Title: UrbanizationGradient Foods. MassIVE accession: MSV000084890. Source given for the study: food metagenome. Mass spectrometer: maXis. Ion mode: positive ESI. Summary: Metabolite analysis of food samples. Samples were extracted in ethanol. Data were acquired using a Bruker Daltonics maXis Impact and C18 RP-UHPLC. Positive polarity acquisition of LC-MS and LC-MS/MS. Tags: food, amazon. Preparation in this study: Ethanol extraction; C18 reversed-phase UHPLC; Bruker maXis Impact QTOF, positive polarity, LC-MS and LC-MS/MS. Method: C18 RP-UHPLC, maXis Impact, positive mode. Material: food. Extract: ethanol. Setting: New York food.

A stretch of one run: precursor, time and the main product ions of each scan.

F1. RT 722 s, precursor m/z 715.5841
715.5848:999 437.3648:115 411.3510:110 577.5168:93 599.4960:67 433.3257:65 649.5096:54 459.3423:51 460.3485:39 438.3672:31 578.5161:31

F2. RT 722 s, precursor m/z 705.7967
705.7993:999 703.5480:280 641.5137:63 690.4620:61 642.5097:49 690.7917:48 200.1201:41 417.2444:41 475.2920:40 411.3483:39 423.2599:36 539.3408:36 649.4105:36 690.1331:36

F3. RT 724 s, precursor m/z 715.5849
715.5845:999 411.3450:113 437.3633:91 649.4962:66 577.5148:58 433.3277:57 459.3440:50 599.5047:48 650.5013:38 438.3730:38 460.3480:33 239.2345:32 578.5201:30 412.3509:26 434.3290:20 600.5122:20 712.5844:20 99.0799:20

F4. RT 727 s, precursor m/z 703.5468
703.5457:999 321.2394:144 690.1329:108 293.2125:75 701.5217:53 447.3083:52 615.4823:52 587.4652:48 690.7979:47

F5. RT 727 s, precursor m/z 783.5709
715.5844:999 716.5900:476 184.0730:176 717.5934:139 599.5057:50 411.3510:48 433.3289:33

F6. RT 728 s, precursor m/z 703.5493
703.5474:999 447.3094:154 321.2393:100 293.2106:97 701.5270:97 690.1246:67 587.4594:61 690.4611:59 615.4841:55 383.3136:52 449.3195:46 475.3448:42

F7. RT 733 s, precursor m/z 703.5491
703.5493:999 321.2435:148 447.3095:148 615.5044:69 383.3088:61 322.2450:56 449.3240:53 433.3171:48 616.4940:43 419.2803:42

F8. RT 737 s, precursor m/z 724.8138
724.8096:999 685.4417:328 686.4370:128 423.2671:62 707.4612:57

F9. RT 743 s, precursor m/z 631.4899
631.4889:999 493.4268:103 349.2321:72 327.2479:70 459.3498:56 439.3832:54 155.1470:50

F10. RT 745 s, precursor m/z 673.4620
605.4753:999 606.4753:356 607.4833:113 495.4421:93 383.3176:63 327.2573:48 349.2354:31 355.2728:24 496.4627:24 211.2041:22 518.4303:21

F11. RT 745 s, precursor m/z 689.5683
689.5663:999 605.4768:306 686.4392:156 579.5312:135 383.3170:134 606.4741:102 405.3006:90 411.3495:86 601.5109:81 687.4432:81 433.3260:67 686.1164:60 580.5349:54 602.5178:48 384.3192:48

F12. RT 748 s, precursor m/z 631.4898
631.4892:999 521.4568:198 327.2516:112 409.3244:78 543.4352:56 381.3009:53 349.2327:52 522.4619:48 353.2675:43 383.3124:39 355.2798:32 544.4442:30 109.1021:29 375.2591:26 431.3244:26

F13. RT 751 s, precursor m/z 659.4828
591.4942:999 657.5068:686 592.4971:313 90.9778:100 593.4967:87 547.4654:76 355.2838:60 569.4600:48 301.2108:47 548.4774:43 657.4157:39 377.2693:31 408.3246:31

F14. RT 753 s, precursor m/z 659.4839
591.4944:999 657.5024:642 592.4993:346 593.5021:134 90.9773:105 547.4743:70 301.2022:54

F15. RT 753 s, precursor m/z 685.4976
617.5103:999 618.5181:457 619.5181:135 683.5201:114 683.4448:79 90.9780:71

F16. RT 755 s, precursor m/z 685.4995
617.5121:999 618.5158:501 619.5198:108 683.5182:98 683.4271:65 90.9786:49 301.2113:46

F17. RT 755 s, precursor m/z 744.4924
744.4944:999 677.5388:107 617.5034:74 729.1727:67 728.8185:60 729.8380:56 678.5347:52 742.6110:52 741.5967:51 724.8102:43 729.4949:42 591.5081:42

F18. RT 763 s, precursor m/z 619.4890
619.4835:999 540.0059:580 617.5133:409 475.9936:303 558.0161:215 477.9938:181 455.9851:163 509.4471:141 397.3346:130 541.0124:123 413.9787:119 393.9739:117

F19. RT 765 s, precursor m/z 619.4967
619.4929:999 540.0043:906 477.9931:379 475.9982:303 617.5083:292 558.0153:288 509.4505:212 617.4647:194 415.9655:191 393.9687:170 455.9895:162

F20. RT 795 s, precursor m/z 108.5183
99.9492:999 90.9480:380 87.0040:300 72.9387:253 57.9390:219 101.9484:160 106.0166:155 96.0096:132 88.0061:131 97.0103:119 78.0022:113 88.9542:89 100.9449:67
